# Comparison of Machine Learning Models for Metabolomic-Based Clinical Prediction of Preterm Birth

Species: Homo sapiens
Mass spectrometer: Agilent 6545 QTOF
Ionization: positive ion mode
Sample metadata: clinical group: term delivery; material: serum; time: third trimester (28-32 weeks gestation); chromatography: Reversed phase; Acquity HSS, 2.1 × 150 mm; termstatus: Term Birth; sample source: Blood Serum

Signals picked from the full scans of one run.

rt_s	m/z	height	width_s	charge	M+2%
592	535.339	1.1e3	12	-	-
592	311.197	2.8e3	4	1	-
592	532.360	1.3e3	11	-	-
592	673.422	1.0e3	12	-	-
592	68.993	9.8e2	18	-	-
592	295.165	8.1e2	4	-	-
592	456.611	6.5e2	13	3	-
592	263.197	6.4e2	5	-	-
592	379.207	1.6e3	4	-	-
592	331.223	6.2e2	7	-	-
593	508.337	8.0e2	5	-	-
593	392.772	7.6e2	10	-	-
593	240.099	6.1e2	6	-	-
593	586.307	6.8e2	4	-	-
594	70.991	1.8e3	21	-	-
594	603.296	6.1e2	5	-	-
594	515.312	6.7e2	3	-	-
594	321.238	6.5e2	6	-	-
595	434.224	3.0e3	3	1	-
595	651.409	1.7e3	13	-	-
595	381.223	1.1e3	5	-	-
595	580.290	7.5e2	4	-	-
595	648.931	7.0e2	11	2	-
595	297.146	8.3e2	5	2	-
596	512.825	4.0e3	13	2	-
596	509.845	2.7e3	13	2	-
596	651.911	1.2e3	11	-	-
596	501.332	1.1e3	11	2	-
596	718.529	1.0e3	12	1	-
596	365.192	8.1e2	4	-	-
597	373.237	1.6e3	11	2	-
597	317.207	7.7e2	10	-	-
597	280.190	1.4e3	4	-	-
597	315.193	8.5e2	5	-	-
597	292.654	8.3e2	4	-	-
598	489.338	4.6e3	7	-	-
598	546.353	2.9e3	4	1	-
598	568.335	1.2e3	5	1	-
598	724.488	2.5e3	10	-	-
598	310.155	2.2e3	4	1	29
598	101.949	1.2e3	19	-	-
598	393.158	1.0e3	3	-	-
599	487.832	2.9e3	11	1	-
599	185.588	2.1e3	4	2	-
599	294.205	1.1e3	3	-	-
599	206.101	8.9e2	4	-	-
599	107.966	8.4e2	17	-	-
599	332.220	6.4e2	4	-	-
599	299.161	3.8e3	4	1	-
599	629.396	2.4e3	12	2	-
599	161.096	1.3e3	4	-	-
599	249.183	1.3e3	6	-	-
599	194.593	1.3e3	4	-	-
599	142.976	1.2e3	18	-	-
599	215.106	1.0e3	4	-	-
599	370.257	1.6e3	4	1	-
599	348.132	1.1e3	4	-	-
600	570.354	1.2e3	5	-	-
600	209.117	7.4e2	3	-	-
600	201.975	6.9e2	18	-	-
600	363.156	6.3e2	4	-	-
600	293.205	6.1e2	8	-	-
600	488.334	1.6e3	9	2	-
600	626.918	1.2e3	13	-	-
600	479.821	6.4e2	12	-	-
601	351.213	1.2e3	5	-	-
601	186.185	1.1e3	5	-	-
601	157.083	1.1e3	19	-	-
601	627.420	6.2e2	13	-	-
601	246.623	3.6e3	4	2	-
601	437.210	6.7e2	2	-	-
602	498.255	6.8e2	3	-	-
602	539.317	4.0e3	6	-	-
602	331.187	2.5e3	7	1	-
602	491.313	1.3e3	11	-	-
602	479.319	1.1e3	13	-	-
602	605.407	8.7e2	13	2	-
603	466.320	1.4e3	14	2	-
603	269.208	6.7e2	10	-	-
603	457.807	6.2e2	13	-	-
603	674.503	1.1e3	10	-	-
603	495.293	7.5e2	4	-	-
603	257.151	9.9e2	3	-	-
603	504.307	8.2e2	3	-	-
604	607.383	3.5e3	12	2	-
604	327.192	2.5e3	4	1	-
604	429.141	7.5e2	3	-	-
604	427.139	6.2e2	3	-	-
604	505.309	8.6e2	5	3	-
604	331.223	7.0e2	4	-	-
604	465.819	2.8e3	13	-	-
604	329.207	2.1e3	3	1	-
604	604.905	1.3e3	13	-	-
604	349.161	7.1e2	3	-	-
604	279.194	7.0e2	4	-	-
605	140.068	3.0e3	2	-	-
605	654.295	6.8e2	6	-	-
606	913.604	1.4e3	8	-	-
606	457.305	1.2e3	13	-	-
606	522.795	9.2e2	4	-	-
606	830.550	6.6e2	2	-	-
606	298.144	1.7e3	7	1	-
606	276.633	1.6e3	7	2	-
606	534.292	1.3e3	5	-	-
606	295.642	1.2e3	6	-	-
606	597.280	1.1e3	7	-	-
606	808.474	9.4e2	5	2	-
606	799.979	9.1e2	4	2	-
606	269.643	8.2e2	6	-	-
606	313.670	6.5e2	7	-	-
606	297.145	3.8e3	7	-	-
606	526.302	1.2e3	5	2	-
606	595.255	8.6e2	6	1	-
607	762.978	2.0e3	3	2	-
607	962.591	1.5e3	4	1	-
607	459.246	9.8e2	5	-	-
607	523.297	8.7e2	5	2	-
607	277.630	8.1e2	5	-	-
607	524.298	2.2e3	4	2	-
607	280.170	7.0e2	7	2	-
607	275.633	6.8e2	5	-	-
607	298.645	6.3e2	7	-	-
607	297.647	1.3e3	6	-	-
607	296.145	1.2e3	6	2	-
607	914.607	6.2e2	11	-	-
608	580.290	2.3e3	7	-	-
608	540.318	2.1e3	5	2	-
608	790.993	1.7e3	3	2	-
608	445.312	1.0e3	8	-	-
608	292.654	3.5e3	5	2	-
608	618.245	6.3e2	7	-	-
609	603.297	3.0e3	7	1	-
609	480.307	7.2e2	4	-	-
609	574.379	6.7e2	12	-	-
609	869.578	1.9e3	11	-	-
609	405.732	7.7e2	4	2	-
610	267.171	1.7e3	4	-	-
610	221.117	8.7e2	4	-	-
610	307.166	8.6e2	5	-	-
610	301.640	6.3e2	6	-	-
610	585.370	3.8e3	14	1	-
610	582.892	1.7e3	15	2	-
610	98.984	8.1e2	6	-	-
610	140.068	3.3e3	5	-	-
610	389.264	6.2e2	5	-	-
611	299.161	1.0e3	4	-	-
611	870.582	8.1e2	10	-	-
611	702.443	7.2e2	11	1	-
611	490.634	6.1e2	16	3	-
611	585.872	2.2e3	15	-	-
612	605.327	1.1e3	3	1	-
612	630.476	9.8e2	10	-	-
612	435.293	9.1e2	12	2	-
612	313.213	8.3e2	7	-	-
612	443.806	2.5e3	12	2	-
612	425.283	8.6e2	3	-	-
613	544.336	3.5e3	5	1	-
614	563.859	3.3e3	12	-	-
614	561.381	1.4e3	12	-	-
614	475.958	7.7e2	13	-	-
614	280.654	2.6e3	5	2	-
614	321.240	7.2e2	8	-	-
615	560.879	2.3e3	12	-	-
615	319.223	2.2e3	5	1	-
615	564.360	1.2e3	13	-	-
615	680.932	1.1e3	12	-	-
616	443.182	8.7e2	12	-	-
616	280.190	7.4e2	5	-	-
616	313.233	6.4e2	4	-	-
616	421.793	1.9e3	12	-	-
616	680.431	1.1e3	14	1	-
616	425.277	9.8e2	12	-	-
616	461.283	9.1e2	12	3	-
616	552.364	8.4e2	12	2	-
617	826.555	1.1e3	11	-	-
617	476.293	6.8e2	10	-	-
618	243.135	1.4e3	5	-	-
618	287.197	8.8e2	4	-	-
618	413.279	8.5e2	9	-	-
618	825.552	2.6e3	11	-	-
619	204.138	1.9e3	4	1	-
619	293.207	1.3e3	7	1	-
619	281.209	7.2e2	5	-	-
619	511.286	6.4e2	4	-	-
619	538.866	2.8e3	12	2	-
619	203.599	1.4e3	4	2	-
619	422.294	1.0e3	10	2	-
619	372.272	1.3e3	4	1	-
619	658.919	1.3e3	12	-	-
619	665.442	1.1e3	4	-	-
620	331.223	1.6e3	6	-	-
620	586.450	6.6e2	10	-	-
620	502.289	2.0e3	4	1	-
620	259.631	1.6e3	4	2	-
620	542.346	1.3e3	13	-	-
620	592.409	1.3e3	9	1	-
620	530.353	9.3e2	12	-	-
621	253.106	7.4e2	3	-	-
621	658.417	1.9e3	14	1	-
621	621.416	1.5e3	4	1	-
621	238.626	6.1e2	2	-	-
622	655.939	8.2e2	13	-	-
622	460.278	7.9e2	4	-	-
622	438.296	2.8e3	4	1	-
622	577.391	2.7e3	4	1	-
622	517.354	1.7e3	12	-	-
622	178.088	1.6e3	4	-	-
622	393.157	9.7e2	3	-	-
623	416.164	1.0e3	4	-	-
623	572.435	8.5e2	4	-	-
623	335.181	7.3e2	4	-	-
623	203.580	7.2e2	3	-	-
623	333.166	7.1e2	4	-	-
623	221.117	6.9e2	3	-	-
623	354.263	6.3e2	6	-	-
623	249.184	2.3e3	4	1	-
623	508.338	1.2e3	12	-	-
623	224.093	8.5e2	4	-	-
623	328.178	6.8e2	2	-	-
623	399.174	1.9e3	4	1	-
623	399.779	6.8e2	11	-	-
623	333.144	6.4e2	3	-	-
624	528.408	1.2e3	4	-	-
624	533.364	4.5e3	3	1	-
624	520.334	1.4e3	14	-	-
624	656.440	6.9e2	12	-	-
624	516.853	3.3e3	12	1	-
624	782.529	1.4e3	11	-	-
624	569.299	1.3e3	3	1	-
624	434.753	1.0e3	4	2	-
624	367.244	7.4e2	4	-	-
625	285.152	3.3e3	4	2	-
625	636.404	2.7e3	13	1	-
625	576.408	2.1e3	3	-	-
625	513.340	1.9e3	3	1	-
625	402.759	1.6e3	12	-	-
625	294.138	7.0e2	4	-	-
625	623.295	6.1e2	7	-	-
625	575.315	1.2e3	4	1	-
625	606.306	9.5e2	6	1	-
625	365.135	7.6e2	5	-	-
625	550.314	6.6e2	5	1	-
626	104.106	2.4e3	5	-	-
626	484.383	1.5e3	4	-	-
626	513.244	1.4e3	4	-	-
626	776.570	8.5e2	10	1	-
626	285.203	6.9e2	3	-	-
626	781.526	4.3e3	10	-	-
626	289.640	3.1e3	5	2	-
626	140.068	2.9e3	5	-	-
626	612.323	1.1e3	5	1	-
626	629.313	1.0e3	5	1	-
626	263.197	9.2e2	12	-	-
626	440.357	1.3e3	4	1	-
626	290.639	1.3e3	6	2	-
626	247.226	8.6e2	3	-	-
626	341.207	8.5e2	8	-	-
627	308.278	1.0e3	4	-	-
627	336.310	7.9e2	3	-	-
627	633.926	1.2e3	13	2	-
627	451.228	9.0e2	3	-	-
627	281.656	8.7e2	4	-	-
627	502.325	8.3e2	5	-	-
627	402.258	4.1e3	13	-	-
627	480.343	2.0e3	5	-	-
627	636.906	1.7e3	13	-	-
627	533.148	1.6e3	3	1	-
627	291.252	8.4e2	4	-	-
628	482.358	2.6e3	6	-	-
628	396.330	1.1e3	4	-	-
628	352.304	1.0e3	5	-	-
628	288.640	7.0e2	6	-	-
628	317.208	6.6e2	5	-	-
628	260.657	6.3e2	5	-	-
628	259.649	6.2e2	5	-	-
628	335.278	6.3e2	5	-	-
629	509.981	6.1e2	16	3	-
629	327.249	1.9e3	5	1	-
629	545.378	1.4e3	3	1	-
630	199.093	3.3e3	4	-	-
630	504.346	1.9e3	6	1	-
630	418.740	1.3e3	3	2	-
630	353.228	1.2e3	5	-	-
630	441.283	8.8e2	4	-	-
630	249.124	2.6e3	3	2	-
630	178.580	1.8e3	4	2	-
630	165.054	1.1e3	4	-	-
630	258.110	8.4e2	3	-	-
630	203.142	6.5e2	4	-	-
630	971.646	6.1e2	10	-	-
630	277.179	4.2e3	4	1	-
630	203.107	3.9e3	4	1	-
630	57.069	3.2e3	4	-	-
630	367.147	1.9e3	4	-	-
630	300.089	1.8e3	4	-	-
630	318.062	1.7e3	4	1	34
630	361.131	1.5e3	3	-	-
630	503.257	1.5e3	4	1	-
630	175.111	1.5e3	4	-	-
630	498.321	1.3e3	12	-	-
630	497.242	1.2e3	4	1	-
630	296.152	1.2e3	3	2	-
630	387.210	6.5e2	3	2	-
630	179.107	6.1e2	3	-	-
631	494.840	3.0e3	13	-	-
631	259.063	2.4e3	4	1	-
631	614.391	3.9e3	12	1	-
631	611.913	1.4e3	13	2	-
631	199.595	7.1e2	5	-	-
632	495.341	1.7e3	12	2	-
632	486.327	1.0e3	13	-	-
632	547.380	2.3e3	9	-	-
633	614.893	2.2e3	13	-	-
634	732.544	7.6e2	11	1	-
634	380.244	1.3e3	10	-	-
634	283.223	1.7e3	5	-	-
634	321.238	6.3e2	11	-	-
635	313.213	1.2e3	7	-	-
635	495.306	8.0e2	14	-	-
636	709.451	7.1e2	13	2	-
636	140.951	1.3e3	66	-	-
636	593.381	1.2e3	13	-	-
636	415.301	7.3e2	12	-	-
637	315.228	9.9e2	4	-	-
637	480.631	8.1e2	14	3	-
637	493.311	7.2e2	4	1	-
637	69.994	4.4e3	115	-	-
638	589.900	2.0e3	12	2	-
638	592.378	4.6e3	13	2	-
638	365.135	3.9e3	8	1	-
638	472.827	3.0e3	12	2	-
638	399.198	2.1e3	4	1	-
638	927.619	8.1e2	11	1	-
639	361.234	7.6e2	4	-	-
639	355.222	7.1e2	5	-	-
639	317.208	6.8e2	6	-	-
639	464.312	2.1e3	7	1	-
640	101.949	1.3e3	51	-	-
640	142.976	1.2e3	42	-	-
640	444.307	8.9e2	3	-	-
640	296.152	6.6e2	3	-	-
640	178.580	4.5e3	4	2	-
640	262.143	2.6e3	3	1	-
640	199.093	2.0e3	4	2	-
640	687.939	7.0e2	14	2	-
640	259.063	6.5e2	4	-	-
641	466.289	6.4e2	15	-	-
642	688.518	6.7e2	10	-	-
642	567.887	2.2e3	12	-	-
642	687.438	1.1e3	11	-	-
643	693.474	4.0e3	10	-	-
643	570.867	3.2e3	12	-	-
643	91.504	3.8e3	140	-	-
643	568.389	1.5e3	14	2	-
643	559.373	7.1e2	12	-	-
643	293.173	6.2e2	4	-	-
644	311.197	2.3e3	7	1	-
644	694.477	1.3e3	10	-	-
644	883.594	1.2e3	11	1	-
644	465.955	8.5e2	12	-	-
644	442.300	8.1e2	10	-	-
644	503.353	7.7e2	8	-	-
645	371.275	1.0e3	16	-	-
645	332.138	8.7e2	3	-	-
646	450.814	2.3e3	12	2	-
646	508.374	1.3e3	7	1	-
647	665.425	1.6e3	13	1	-
648	157.083	1.1e3	77	-	-
648	662.947	7.8e2	13	-	-
648	335.124	1.1e3	4	-	-
649	545.874	2.5e3	12	2	-
649	367.186	8.4e2	6	-	-
649	567.348	1.6e3	5	1	-
649	91.007	1.3e3	102	-	-
649	281.171	1.0e3	5	-	-
649	537.360	7.2e2	13	2	-
650	548.853	3.0e3	13	2	-
650	665.926	1.1e3	13	-	-
650	514.653	6.2e2	14	-	-
651	138.980	6.4e2	94	-	-
651	295.166	1.4e3	4	-	-
652	409.197	2.3e3	4	1	-
652	429.302	6.8e2	12	-	-
652	92.503	6.7e2	45	-	-
653	839.568	1.6e3	11	-	-
653	641.435	7.0e2	14	-	-
653	649.448	2.4e3	10	1	-
653	643.412	2.2e3	14	2	-
653	428.800	1.4e3	12	-	-
654	314.304	8.0e2	4	-	-
655	389.264	7.4e2	9	-	-
655	354.262	1.2e3	3	-	-
655	269.247	7.3e2	4	-	-
655	309.205	6.3e2	3	-	-
655	465.244	1.0e3	4	-	-
655	518.367	6.7e2	3	-	-
656	339.156	2.3e3	4	-	-
656	640.934	9.5e2	13	1	-
656	341.152	9.3e2	4	-	-
656	840.571	6.7e2	11	-	-
